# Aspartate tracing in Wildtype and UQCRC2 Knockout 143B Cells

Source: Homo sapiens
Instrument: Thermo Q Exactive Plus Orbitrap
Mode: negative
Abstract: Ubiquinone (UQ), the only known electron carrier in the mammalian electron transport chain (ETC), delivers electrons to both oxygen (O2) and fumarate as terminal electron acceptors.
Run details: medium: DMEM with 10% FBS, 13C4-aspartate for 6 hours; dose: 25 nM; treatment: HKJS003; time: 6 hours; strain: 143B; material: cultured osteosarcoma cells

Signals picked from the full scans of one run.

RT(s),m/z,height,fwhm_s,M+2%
523,125.899,1.1e5,20,-
523,361.996,9.5e4,15,-
523,96.976,4.4e4,33,-
523,97.028,4.3e4,20,-
523,167.034,4.2e4,7,-
523,345.087,4.2e4,16,-
523,159.126,4.0e4,34,-
523,153.066,4.0e4,13,-
523,91.039,3.6e4,9,-
523,108.020,3.5e4,14,-
523,90.932,2.6e4,6,-
523,144.073,2.5e4,13,-
523,227.992,2.5e4,9,-
523,311.092,9.6e4,15,-
523,673.207,4.1e4,11,-
523,255.196,4.0e4,42,-
523,521.132,3.0e4,13,-
525,855.274,5.7e4,14,-
525,125.059,5.1e4,14,-
525,78.955,5.0e4,6,-
525,242.078,4.2e4,15,-
525,239.059,3.1e4,10,-
525,81.044,3.0e4,6,-
525,281.212,3.0e4,9,-
525,137.023,3.0e4,9,-
525,274.094,3.0e4,16,-
525,260.088,6.1e4,14,-
525,273.085,2.8e4,17,-
526,548.190,1.6e5,10,-
526,98.972,9.4e4,16,-
526,427.124,7.8e4,10,-
526,226.048,6.7e4,13,-
526,243.075,5.7e4,13,-
526,672.208,5.4e4,17,-
526,159.129,4.6e4,30,-
526,97.148,3.7e4,11,-
526,304.115,3.1e4,18,-
526,228.098,8.2e4,17,-
526,445.090,4.9e4,11,-
527,150.057,4.9e4,7,-
527,401.100,3.0e4,13,-
528,306.021,4.1e4,7,-
528,337.093,3.5e4,14,-
528,584.167,3.3e4,14,-
529,130.094,1.7e5,407,-
529,174.030,1.2e5,16,-
529,125.899,1.1e5,6,-
529,365.124,6.2e4,11,-
529,200.068,6.0e4,13,-
529,287.101,5.4e4,13,-
529,110.984,4.6e4,10,-
529,127.111,4.5e4,19,-
529,156.102,3.9e4,19,-
529,200.173,3.8e4,16,-
529,286.060,3.4e4,13,-
529,151.075,3.1e4,9,-
529,243.159,3.0e4,6,-
529,696.246,3.6e4,16,-
529,549.193,2.8e4,11,-
529,281.038,2.6e4,10,-
530,154.026,2.0e5,14,-
530,136.042,1.7e5,6,-
530,146.032,1.6e5,10,-
530,127.896,7.5e4,19,-
530,104.061,6.5e4,17,-
530,129.031,6.3e4,17,-
530,213.112,5.6e4,14,-
530,167.034,5.1e4,7,-
530,104.059,4.4e4,17,-
530,103.052,3.9e4,11,-
530,77.968,3.8e4,7,-
531,397.114,3.4e4,14,-
532,87.044,2.0e5,70,-
532,132.055,1.7e5,9,-
532,695.243,1.5e5,13,-
532,128.038,1.1e5,17,-
532,133.051,8.7e4,9,-
532,659.230,8.0e4,13,-
532,184.062,7.3e4,14,-
532,100.039,7.2e4,27,-
532,186.025,7.1e4,19,-
532,164.070,7.0e4,77,-
532,142.086,4.5e4,33,-
532,108.020,4.0e4,10,-
532,128.042,3.9e4,7,-
532,127.986,3.4e4,11,-
532,332.121,2.7e4,7,-
532,351.094,4.2e4,12,-
533,125.898,9.7e4,7,-
533,123.055,5.8e4,45,-
533,115.022,5.1e4,17,-
533,184.000,5.0e4,13,-
533,84.044,4.4e4,7,-
533,211.133,4.2e4,7,-
533,221.117,4.0e4,4,-
533,242.184,2.6e4,3,-
533,512.177,3.1e4,14,-
535,151.061,2.0e5,10,-
535,468.129,8.1e4,29,-
535,842.296,6.9e4,11,-
535,293.099,5.4e4,12,-
535,498.133,4.9e4,13,-
535,127.039,4.4e4,10,-
535,215.128,4.1e4,13,-
535,184.097,4.0e4,9,-
535,229.144,3.3e4,4,-
535,681.211,3.0e4,9,-
535,289.217,2.7e4,4,-
535,223.133,2.6e4,4,-
536,168.027,2.3e5,19,-
536,175.037,1.6e5,16,-
536,146.059,1.6e5,9,-
536,145.986,1.4e5,17,-
536,102.051,7.1e4,6,-
536,98.965,6.0e4,40,-
536,95.024,5.5e4,29,-
536,254.220,5.4e4,5,-
536,160.042,5.4e4,11,-
536,164.115,4.2e4,11,-
536,127.014,3.6e4,32,-
536,243.159,3.5e4,4,-
536,234.157,3.4e4,6,-
536,126.091,3.1e4,48,-
536,129.035,2.8e4,6,-
536,350.015,2.5e4,10,-
536,407.088,2.7e4,14,-
537,343.090,1.4e5,14,-
537,349.018,9.6e4,12,-
537,130.040,8.9e4,14,-
537,315.068,8.0e4,10,-
537,126.055,4.5e4,48,-
537,351.014,3.2e4,13,-
537,113.034,3.0e4,7,-
537,283.105,2.8e4,17,-
537,299.258,2.8e4,21,-
537,227.071,2.7e4,4,-
537,321.086,2.6e4,33,-
539,334.125,8.2e4,14,-
539,146.033,4.7e4,6,-
539,211.133,4.0e4,27,-
539,97.148,3.5e4,6,-
539,331.055,4.8e4,11,-
539,357.133,4.1e4,16,-
540,125.899,9.5e4,11,-
540,90.045,8.0e4,6,-
540,183.970,5.2e4,10,-
540,245.971,4.5e4,11,-
540,137.096,4.0e4,36,-
540,88.002,3.8e4,36,-
540,77.968,3.1e4,9,-
540,343.075,3.0e4,9,-
540,488.162,3.0e4,11,-
540,272.054,2.5e4,16,-
542,118.032,2.0e5,20,-
542,300.049,1.5e5,16,-
542,71.012,1.1e5,17,-
542,335.003,9.9e4,7,-
542,187.024,6.7e4,24,-
542,339.016,5.8e4,7,-
542,170.117,3.7e4,13,-
542,329.060,3.6e4,11,-
542,109.028,3.6e4,19,-
542,255.221,3.2e4,21,-
542,135.970,2.8e4,7,-
542,172.097,2.8e4,7,-
542,211.968,2.7e4,13,-
542,319.109,2.6e4,6,-
542,475.098,2.3e4,10,-
542,301.065,2.1e5,7,9
542,305.078,1.1e5,7,-
542,317.039,2.7e4,9,-
542,511.124,2.6e4,14,-
543,107.035,1.4e5,7,-
543,160.060,1.3e5,14,-
543,138.046,9.6e4,16,-
543,207.955,6.0e4,20,-
543,168.102,5.9e4,95,-
543,336.998,5.1e4,9,-
543,72.008,4.4e4,16,-
543,484.118,3.4e4,7,-
543,346.055,2.6e4,19,-
543,99.019,2.3e4,9,-
543,305.066,3.3e4,7,-
543,336.000,2.5e4,9,-
545,217.082,8.1e4,11,-
545,83.024,6.9e4,7,-
545,301.052,6.4e4,10,10
545,120.055,5.3e4,7,-
545,96.008,5.2e4,89,-
545,315.096,4.9e4,10,-
545,137.039,4.6e4,16,-
545,141.054,4.4e4,62,-
545,84.008,3.9e4,73,-
545,223.926,3.2e4,14,-
545,362.993,3.1e4,10,-
545,120.044,2.9e4,9,-
545,428.026,2.8e4,16,-
545,82.040,2.7e4,7,-
546,205.959,1.4e5,17,-
546,320.987,1.2e5,10,-
546,209.973,8.4e4,16,-
546,133.026,7.4e4,16,-
546,326.996,4.7e4,10,-
546,150.066,4.0e4,9,-
546,108.020,3.9e4,16,-
546,116.006,3.6e4,14,-
546,184.097,3.1e4,41,-
546,150.001,3.1e4,13,-
546,325.998,2.5e4,10,-
546,269.089,2.4e4,13,-
547,287.049,2.2e5,9,-
547,154.011,1.2e5,14,-
547,80.964,1.0e5,26,-
547,325.000,9.6e4,10,-
547,427.025,8.8e4,16,-
547,157.127,5.9e4,6,-
547,206.957,5.5e4,14,-
547,115.919,4.8e4,10,-
547,295.076,4.7e4,9,-
547,474.146,4.6e4,12,-
547,136.890,4.2e4,14,-
547,132.078,4.0e4,13,-
547,137.023,4.0e4,58,-
547,231.955,3.8e4,7,-
547,143.034,3.8e4,36,-
547,303.023,3.8e4,10,-
547,203.019,2.8e4,17,-
547,307.036,2.8e4,12,-
547,143.974,2.7e4,7,-
547,237.134,2.5e4,35,-
547,346.982,2.4e4,9,-
547,343.117,2.4e4,10,-
548,291.063,2.0e5,11,-
548,329.014,2.7e4,12,-
549,304.060,6.7e4,15,-
549,136.037,5.9e4,9,-
549,287.037,5.4e4,10,-
549,100.932,4.3e4,13,-
549,322.982,4.0e4,10,-
549,248.983,3.1e4,10,-
549,267.072,2.8e4,14,-
549,152.070,2.5e4,25,-
549,478.159,2.5e4,12,-
549,304.044,2.4e4,6,-
549,291.050,3.9e4,10,-
550,125.899,7.5e4,6,-
550,132.024,7.4e4,6,-
550,247.093,7.2e4,14,-
550,158.024,6.7e4,12,-
550,157.115,6.5e4,10,-
550,393.094,4.5e4,15,-
550,151.075,3.5e4,38,-
550,618.252,3.2e4,12,-
550,165.054,3.1e4,20,-
550,478.090,2.9e4,10,-
550,789.140,2.7e4,13,-
550,201.149,2.6e4,16,-
550,93.030,2.5e4,9,-
550,105.934,2.4e4,10,-
550,233.978,2.4e4,12,-
551,250.021,2.9e4,10,-
552,80.964,1.0e5,9,-
552,365.047,4.0e4,12,-
552,211.031,3.4e4,12,-
552,212.962,3.0e4,6,-
552,140.034,2.8e4,9,-
552,186.084,2.6e4,14,-
552,632.267,3.6e4,12,-
552,398.985,2.6e4,11,-
553,259.022,1.3e5,14,-
553,110.999,5.5e4,189,-
553,755.074,4.2e4,14,-
553,604.130,3.6e4,13,-
553,526.132,3.0e4,10,-
553,141.018,2.7e4,6,-
553,159.029,2.3e4,7,-
553,322.044,7.3e4,17,-
555,517.112,5.6e4,17,-
555,156.102,2.7e4,7,-
555,421.064,1.2e5,12,-
556,192.017,1.2e5,16,-
556,273.038,9.4e4,17,-
556,684.051,8.5e4,12,12
556,125.898,6.5e4,6,-
556,302.028,4.1e4,6,-
556,616.149,4.0e4,17,-
556,443.046,3.5e4,12,-
556,289.995,2.6e4,12,-
556,211.169,2.5e4,9,-
556,223.133,2.5e4,4,-
556,494.047,3.4e4,16,-
556,632.099,2.8e4,10,-
558,214.070,6.1e4,29,-
558,157.129,5.8e4,22,-
558,341.108,5.3e4,19,-
558,167.106,4.9e4,42,-
558,120.979,4.7e4,16,-
558,288.005,4.3e4,14,-
558,839.090,4.2e4,14,-
558,304.038,3.6e4,14,-
558,168.049,2.9e4,9,-
558,628.056,2.0e5,19,-
558,563.068,3.0e4,17,-
558,474.058,2.5e4,12,-
558,341.004,2.3e4,9,-
559,141.091,2.2e5,111,-
559,74.023,1.9e5,19,-
559,232.010,9.3e4,10,-
559,380.026,8.9e4,10,-
559,105.018,5.1e4,101,-
559,148.050,4.5e4,9,-
559,99.044,4.4e4,32,-
559,644.029,3.6e4,21,-
559,133.064,3.3e4,41,-
559,112.050,3.1e4,23,-
559,153.054,2.6e4,36,-
559,255.250,2.5e4,144,-
559,113.034,2.5e4,15,-
559,99.080,2.4e4,6,-
559,606.033,1.0e5,14,-
559,483.041,4.3e4,10,-
559,255.246,4.2e4,33,-
559,631.067,2.9e4,26,-
559,617.058,2.4e4,17,-
560,134.893,1.4e5,41,-
560,323.028,1.2e5,19,-
560,99.007,6.6e4,28,-
560,120.055,4.8e4,16,-
560,170.081,4.1e4,54,-
560,402.008,3.1e4,10,-
560,435.145,2.8e4,10,-
560,105.054,2.5e4,7,-
561,495.182,6.2e4,10,-
562,167.056,1.2e5,28,-
562,248.957,9.1e4,11,-
562,125.899,7.9e4,10,-
562,243.098,5.9e4,22,-
562,493.026,5.1e4,10,-
562,481.166,4.9e4,10,-
562,162.957,4.6e4,176,-
562,83.049,4.2e4,52,-
562,231.997,4.1e4,12,-
562,98.972,3.7e4,7,-
562,108.020,3.7e4,10,-
562,144.065,3.5e4,29,-
562,93.000,3.2e4,19,-
562,460.086,3.1e4,12,-
562,141.018,2.7e4,16,-
562,109.028,2.7e4,10,-
562,150.055,2.5e4,7,-
562,360.016,2.4e4,10,-
562,511.106,6.8e4,16,-
562,629.060,4.6e4,23,-
563,317.027,5.8e4,10,-
563,175.024,4.8e4,10,-
563,202.071,3.7e4,31,-
563,440.911,3.6e4,9,-
563,798.052,3.3e4,9,-
563,402.990,2.6e4,10,-
563,340.973,2.6e4,9,-
563,178.883,2.4e4,7,-
564,477.077,6.4e4,13,18
564,269.916,3.4e4,12,-
564,346.893,3.4e4,10,-
564,416.965,2.9e4,10,-
564,422.901,2.4e4,10,-
565,258.038,2.0e5,13,-
565,149.046,7.3e4,19,-
565,356.999,5.3e4,10,-
565,164.115,3.7e4,30,-
565,228.957,2.1e5,15,-
566,132.055,1.4e5,7,-
566,83.024,7.1e4,10,-
566,118.040,6.4e4,7,-
566,148.050,6.3e4,6,-
566,86.023,5.0e4,86,-
566,91.029,4.9e4,16,-
566,136.890,4.5e4,22,-
566,251.003,4.2e4,13,-
566,133.051,4.2e4,6,-
566,170.117,3.4e4,28,-
566,147.066,3.1e4,6,-
566,195.138,2.9e4,12,-
566,530.969,2.5e4,6,-
566,154.050,2.3e4,6,-
566,360.970,7.5e4,11,-
566,384.911,2.5e4,15,-
568,324.945,1.9e5,15,-
568,133.990,8.2e4,62,-
568,150.039,6.4e4,15,-
568,380.078,4.7e4,13,-
568,328.980,4.2e4,12,-
568,119.024,4.0e4,9,-
568,117.927,3.8e4,19,-
568,137.034,3.6e4,33,-
568,325.944,3.1e4,15,-
568,444.102,2.6e4,9,-
568,99.018,2.5e4,22,-
568,402.922,4.1e4,13,-
569,363.098,6.9e4,12,-
